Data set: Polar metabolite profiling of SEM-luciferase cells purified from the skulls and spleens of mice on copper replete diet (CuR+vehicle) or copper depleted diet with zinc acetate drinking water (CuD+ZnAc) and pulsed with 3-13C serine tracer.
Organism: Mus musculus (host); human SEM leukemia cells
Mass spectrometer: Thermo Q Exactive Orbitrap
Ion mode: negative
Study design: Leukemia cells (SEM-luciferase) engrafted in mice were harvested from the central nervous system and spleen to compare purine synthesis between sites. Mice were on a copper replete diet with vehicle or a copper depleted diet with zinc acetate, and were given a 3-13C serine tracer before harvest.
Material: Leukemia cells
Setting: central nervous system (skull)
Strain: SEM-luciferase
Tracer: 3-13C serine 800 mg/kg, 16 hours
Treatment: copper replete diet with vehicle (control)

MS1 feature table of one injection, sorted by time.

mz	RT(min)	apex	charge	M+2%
156.013	9.81	2.1e5	-	-
163.062	9.81	2.1e5	-	-
461.076	9.81	2.0e5	-	-
463.064	9.81	1.6e5	-	-
335.967	9.83	1.7e6	-	-
96.966	9.83	7.0e5	-	-
672.942	9.83	6.8e5	-	-
574.964	9.83	6.2e5	-	-
602.989	9.83	5.6e5	-	-
455.926	9.83	5.4e5	-	-
521.060	9.83	4.9e5	-	-
198.005	9.83	3.7e5	-	-
245.007	9.83	3.3e5	-	-
132.947	9.84	9.4e5	-	-
273.002	9.84	8.4e5	-	-
280.037	9.84	6.2e5	-	-
167.989	9.84	2.4e5	-	-
651.881	9.84	2.3e5	-	-
424.952	9.84	1.8e5	-	-
501.217	9.84	1.7e5	-	-
365.054	9.84	1.5e5	-	-
288.997	9.86	1.6e6	-	-
174.947	9.86	1.5e6	-	-
103.004	9.86	1.5e6	-	-
357.949	9.86	1.4e6	-	-
277.944	9.86	1.2e6	-	-
531.921	9.86	8.0e5	-	-
455.087	9.86	3.6e5	-	-
183.013	9.86	3.6e5	-	-
194.938	9.86	3.3e5	-	-
641.947	9.86	3.2e5	-	-
196.062	9.86	2.8e5	-	-
330.880	9.86	2.7e5	-	-
144.997	9.86	2.3e5	-	-
237.125	9.86	1.9e5	-	-
475.991	9.86	1.6e5	-	-
158.926	9.88	1.8e6	-	-
420.023	9.88	1.2e6	1	-
390.902	9.88	6.7e5	-	-
153.992	9.88	4.5e5	-	-
178.941	9.88	4.4e5	-	-
421.041	9.88	3.5e5	-	-
770.920	9.88	3.1e5	-	-
304.983	9.88	2.9e5	-	-
312.978	9.88	2.3e5	-	-
314.906	9.90	2.8e6	-	-
412.884	9.90	1.3e6	-	-
433.944	9.90	9.9e5	-	-
196.951	9.90	6.8e5	-	-
134.944	9.90	2.9e5	-	-
409.147	9.90	2.9e5	-	-
236.903	9.90	2.9e5	-	-
164.036	9.90	2.8e5	-	-
629.899	9.90	2.6e5	-	-
261.073	9.90	2.4e5	-	-
510.860	9.90	2.2e5	-	-
322.046	9.92	3.8e6	1	-
334.881	9.92	4.4e5	-	-
135.971	9.92	3.4e5	-	-
232.903	9.92	3.2e5	-	-
96.944	9.92	3.0e5	-	-
129.056	9.92	2.2e5	-	-
96.996	9.92	1.7e5	-	-
168.031	9.92	1.6e5	-	-
198.918	9.94	1.5e6	-	-
270.987	9.94	8.0e5	-	-
261.110	9.94	3.5e5	-	-
414.847	9.94	3.1e5	-	-
198.062	9.94	2.2e5	-	-
337.332	9.94	1.9e5	-	-
175.088	9.94	1.8e5	-	-
492.944	9.96	3.3e6	1	10
254.914	9.96	6.6e5	-	-
265.149	9.96	3.0e5	-	-
423.162	9.96	2.6e5	-	-
423.079	9.96	2.6e5	-	-
296.983	9.96	2.5e5	-	-
177.004	9.98	8.9e5	-	-
392.017	9.98	5.3e5	-	-
277.034	9.98	4.2e5	-	-
407.085	9.98	3.9e5	-	-
394.032	9.98	2.9e5	-	-
464.046	9.98	2.3e5	-	-
140.977	9.98	2.3e5	-	-
125.900	9.98	2.2e5	-	-
537.055	9.98	1.9e5	-	-
485.187	9.98	1.8e5	-	-
377.018	10.00	2.7e6	1	-
393.013	10.00	2.2e6	1	-
395.029	10.00	1.4e6	-	-
118.952	10.00	1.1e6	-	-
361.023	10.00	1.0e6	-	-
197.996	10.00	7.9e5	-	-
259.023	10.00	7.8e5	-	-
376.022	10.00	6.6e5	-	-
337.042	10.00	5.0e5	-	-
136.963	10.00	4.6e5	-	-
314.994	10.00	2.8e5	-	-
327.181	10.00	2.5e5	-	-
394.993	10.00	2.3e5	-	-
499.202	10.00	2.2e5	-	-
349.042	10.00	2.1e5	-	-
437.178	10.00	2.0e5	-	-
532.842	10.00	2.0e5	-	-
238.978	10.00	1.5e5	-	-
179.036	10.00	1.3e5	-	-
166.044	10.00	1.3e5	-	-
161.046	10.02	1.3e6	-	-
133.008	10.02	7.8e5	-	-
197.995	10.02	6.4e5	-	-
334.032	10.02	5.3e5	-	-
154.004	10.02	3.9e5	-	-
96.978	10.02	3.8e5	-	-
299.016	10.02	3.6e5	-	-
229.036	10.02	3.1e5	-	-
239.078	10.02	2.6e5	-	-
100.012	10.02	2.5e5	-	-
91.022	10.02	2.5e5	-	-
360.027	10.02	2.2e5	-	-
219.015	10.02	2.1e5	-	-
367.042	10.02	1.9e5	-	-
323.030	10.02	1.6e5	-	-
319.012	10.04	2.3e6	1	-
305.033	10.04	6.2e5	-	-
313.165	10.04	2.1e5	-	-
198.064	10.04	2.1e5	-	-
434.866	10.04	2.0e5	-	-
692.984	10.04	1.9e5	-	-
143.035	10.04	1.6e5	-	-
348.027	10.06	2.1e6	-	-
318.016	10.06	6.2e5	-	-
222.063	10.06	4.3e5	-	-
230.992	10.06	3.4e5	-	-
115.040	10.06	3.3e5	-	-
352.042	10.06	3.1e5	-	-
463.074	10.06	3.0e5	-	-
154.051	10.06	2.7e5	-	-
180.953	10.06	2.7e5	-	-
247.027	10.06	2.5e5	-	-
345.059	10.06	2.4e5	-	-
112.004	10.06	1.7e5	-	-
214.985	10.06	1.7e5	-	-
113.036	10.06	1.4e5	-	-
259.047	10.08	4.9e5	-	-
294.985	10.08	4.3e5	-	-
313.054	10.08	3.8e5	-	-
321.002	10.08	3.4e5	-	-
167.035	10.08	2.2e5	-	-
274.026	10.10	2.3e6	-	-
135.019	10.10	1.6e6	-	-
303.037	10.10	1.6e6	1	-
332.032	10.10	1.4e6	-	-
133.011	10.10	9.9e5	-	-
265.057	10.10	5.8e5	-	-
172.002	10.10	4.5e5	-	-
252.974	10.10	4.1e5	-	-
198.005	10.10	3.1e5	-	-
133.006	10.10	3.1e5	-	-
407.065	10.10	1.8e5	-	-
112.052	10.10	1.6e5	-	-
351.039	10.11	3.0e6	-	-
317.033	10.11	2.9e6	1	-
315.017	10.11	1.2e6	-	-
307.032	10.11	1.1e6	-	-
133.020	10.11	1.0e6	-	-
350.043	10.11	6.0e5	-	-
373.023	10.11	4.1e5	-	-
133.056	10.11	3.6e5	-	-
133.023	10.11	2.8e5	-	-
314.021	10.11	2.6e5	-	-
159.011	10.11	2.4e5	-	-
465.071	10.11	2.2e5	-	-
279.073	10.11	2.2e5	-	-
221.061	10.13	9.9e5	-	-
273.074	10.13	2.8e5	-	-
331.032	10.13	1.9e5	-	-
133.019	10.15	7.9e5	-	-
309.047	10.15	7.8e5	-	-
119.017	10.15	3.3e5	-	-
250.973	10.15	2.9e5	-	-
662.992	10.15	2.4e5	-	-
170.994	10.17	3.1e6	1	-
480.984	10.17	1.4e6	1	-
316.037	10.17	7.4e5	-	-
461.059	10.17	6.2e5	-	-
195.030	10.17	3.9e5	-	-
543.031	10.17	3.5e5	-	-
263.041	10.17	3.4e5	-	-
96.973	10.17	3.2e5	-	-
502.953	10.17	2.8e5	-	-
237.125	10.17	2.2e5	-	-
323.063	10.19	3.3e6	-	-
629.138	10.19	3.8e5	-	-
197.912	10.19	2.6e5	-	-
260.993	10.19	2.5e5	-	-
185.969	10.19	2.3e5	-	-
379.069	10.19	2.2e5	-	-
347.027	10.19	2.2e5	-	-
199.025	10.19	2.0e5	-	-
205.000	10.19	1.8e5	-	-
190.013	10.19	1.8e5	-	-
365.038	10.21	2.8e6	1	-
380.065	10.21	7.6e5	-	-
568.984	10.21	5.8e5	-	-
467.036	10.21	5.6e5	-	-
257.031	10.21	5.5e5	-	-
564.966	10.21	4.3e5	-	-
213.041	10.21	3.1e5	-	-
382.552	10.21	3.1e5	-	-
301.021	10.21	3.0e5	-	-
96.967	10.21	2.5e5	-	-
511.076	10.21	2.5e5	-	-
381.032	10.21	2.4e5	-	-
481.065	10.21	2.3e5	-	-
225.041	10.21	2.2e5	-	-
218.031	10.21	2.2e5	-	-
343.009	10.21	2.1e5	-	-
237.078	10.21	1.6e5	-	-
362.043	10.21	1.5e5	-	-
168.991	10.23	2.5e6	-	-
401.017	10.23	4.6e5	-	-
565.014	10.23	4.0e5	-	-
493.066	10.23	2.6e5	-	-
143.035	10.23	2.0e5	-	-
168.031	10.23	1.8e5	-	-
193.025	10.23	1.8e5	-	-
273.026	10.23	1.8e5	-	-
100.004	10.23	1.7e5	-	-
203.020	10.23	1.6e5	-	-
124.988	10.23	1.5e5	-	-
152.981	10.23	1.5e5	-	-
164.072	10.23	1.5e5	-	-
477.071	10.25	5.2e5	-	-
426.043	10.25	4.6e5	-	-
324.067	10.25	4.3e5	-	-
391.090	10.25	2.9e5	-	-
451.074	10.25	2.3e5	-	-
269.132	10.25	2.3e5	-	-
332.063	10.25	2.2e5	-	-
653.078	10.25	2.0e5	-	-
101.036	10.25	1.9e5	-	-
381.105	10.25	1.8e5	-	-
154.948	10.25	1.8e5	-	-
377.074	10.25	1.7e5	-	-
202.036	10.25	1.5e5	-	-
154.981	10.25	1.5e5	-	-
327.192	10.25	1.4e5	-	-
80.965	10.27	1.7e6	-	-
389.018	10.27	8.6e5	-	-
247.047	10.27	3.4e5	-	-
405.013	10.27	2.7e5	-	-
235.047	10.27	2.2e5	-	-
388.022	10.27	2.2e5	-	-
409.033	10.27	2.1e5	-	-
153.031	10.27	1.9e5	-	-
149.010	10.27	1.7e5	-	-
148.994	10.27	1.4e5	-	-
88.988	10.29	1.5e6	-	-
249.062	10.29	3.9e5	-	-
125.036	10.29	2.2e5	-	-
348.956	10.29	2.1e5	-	-
289.035	10.31	4.9e5	-	-
386.017	10.31	2.4e5	-	-
304.992	10.31	2.1e5	-	-
394.017	10.31	1.9e5	-	-
333.020	10.31	1.8e5	-	-
130.015	10.31	1.8e5	-	-
365.085	10.33	7.3e5	-	-
183.030	10.33	1.9e5	-	-
326.975	10.35	1.2e6	-	-
198.005	10.35	4.3e5	-	-
319.045	10.35	3.4e5	-	-
294.180	10.35	2.8e5	-	-
399.043	10.35	2.2e5	-	-
226.997	10.35	1.7e5	-	-
217.036	10.37	1.4e6	-	-
134.987	10.37	3.3e5	-	-
261.026	10.37	2.3e5	-	-
328.939	10.37	2.2e5	-	-
187.062	10.37	2.2e5	-	-
180.031	10.37	1.9e5	-	-
236.106	10.37	1.6e5	-	-
135.025	10.38	1.5e6	-	-
197.978	10.38	9.5e5	-	-
135.021	10.38	3.0e5	-	-
424.952	10.38	1.6e5	-	-
194.047	10.38	1.6e5	-	-
228.997	10.40	2.7e6	1	-
88.988	10.40	2.0e6	-	-
415.038	10.40	1.7e6	1	-
72.993	10.40	1.4e6	-	-
307.049	10.40	9.1e5	-	-
423.054	10.40	8.4e5	-	-
195.051	10.40	5.5e5	-	-
89.006	10.40	4.0e5	-	-
154.051	10.40	2.8e5	-	-
452.994	10.40	2.5e5	-	-
277.146	10.40	1.9e5	-	-
685.011	10.40	1.8e5	-	-
157.012	10.42	1.8e6	-	-
437.020	10.42	1.8e6	1	-
285.050	10.42	1.1e6	-	-
279.053	10.42	8.8e5	-	-
459.001	10.42	4.6e5	-	-
105.758	10.42	2.7e5	-	-
311.063	10.42	2.6e5	-	-
366.070	10.42	2.3e5	-	-
172.986	10.42	2.1e5	-	-
107.996	10.42	1.6e5	-	-
111.995	10.42	1.5e5	-	-
535.038	10.44	5.1e5	-	-
85.005	10.44	4.3e5	-	-
483.045	10.44	4.0e5	-	-
207.005	10.44	3.5e5	-	-
207.008	10.44	2.9e5	-	-
310.989	10.44	2.6e5	-	-
603.992	10.44	2.3e5	-	-
156.013	10.44	2.3e5	-	-
218.039	10.44	2.1e5	-	-
135.026	10.46	9.4e5	-	-
246.043	10.46	2.3e5	-	-
239.004	10.46	2.0e5	-	-
259.056	10.46	1.5e5	-	-
587.032	10.48	6.8e5	-	-
134.989	10.48	3.7e5	-	-
736.988	10.48	3.0e5	-	-
135.039	10.48	2.5e5	-	-
453.022	10.48	2.0e5	-	-
465.090	10.48	1.9e5	-	-
281.249	10.48	1.7e5	-	-
96.985	10.48	1.7e5	-	-
91.030	10.48	1.3e5	-	-
133.015	10.50	3.4e6	-	-
99.009	10.50	2.3e6	-	-
112.988	10.50	1.3e6	-	-
282.523	10.50	8.2e5	2	-
456.994	10.50	8.2e5	-	-
602.989	10.50	6.3e5	-	-
352.042	10.50	2.7e5	-	-
547.223	10.50	2.6e5	-	-
306.052	10.50	2.4e5	-	-
225.041	10.50	2.2e5	-	-
357.971	10.50	2.1e5	-	-
171.067	10.50	1.8e5	-	-
88.988	10.52	2.0e6	-	-
135.051	10.52	3.9e5	-	-
189.052	10.52	3.5e5	-	-
185.046	10.52	2.3e5	-	-
100.004	10.52	2.2e5	-	-
265.149	10.52	2.2e5	-	-
87.020	10.52	1.9e5	-	-
211.025	10.52	1.4e5	-	-
567.055	10.54	1.1e6	-	-
378.038	10.54	8.3e5	-	-
603.967	10.54	6.3e5	-	-
735.988	10.54	5.4e5	-	-
625.951	10.54	4.4e5	-	-
368.010	10.54	4.0e5	-	-
363.069	10.54	3.1e5	-	-
522.043	10.54	2.9e5	-	-
587.981	10.54	2.9e5	-	-
129.056	10.54	2.3e5	-	-
91.717	10.54	1.9e5	-	-
116.960	10.54	1.8e5	-	-
130.088	10.54	1.7e5	-	-
216.952	10.54	1.4e5	-	-
197.980	10.56	9.2e5	-	-
392.905	10.56	7.0e5	-	-
289.116	10.56	6.2e5	-	-
625.937	10.56	6.0e5	1	-
170.958	10.56	4.7e5	-	-
519.192	10.56	4.1e5	-	-
549.940	10.56	3.3e5	-	-
367.488	10.56	1.8e5	-	-
187.062	10.56	1.5e5	-	-
166.023	10.56	1.3e5	-	-
304.983	10.58	8.0e5	-	-
264.474	10.58	7.8e5	-	-
252.491	10.58	7.1e5	-	-
243.015	10.58	6.7e5	-	-
347.061	10.58	5.1e5	-	-
570.966	10.58	4.1e5	1	-
546.504	10.58	3.9e5	-	-
281.464	10.58	3.0e5	-	-
364.058	10.58	2.8e5	-	-
570.075	10.58	2.7e5	-	-
469.972	10.58	2.5e5	-	-
124.008	10.58	2.2e5	-	-
312.465	10.58	1.9e5	-	-
200.998	10.58	1.8e5	-	-
324.033	10.58	1.7e5	-	-
311.470	10.58	1.6e5	-	-
158.922	10.58	1.5e5	-	-
417.023	10.60	6.3e5	-	-
290.968	10.60	3.4e5	-	-
543.946	10.60	2.5e5	-	-
106.023	10.60	1.9e5	-	-
126.500	10.60	1.5e5	-	-
516.974	10.62	1.2e6	2	-
362.042	10.62	1.2e6	-	-
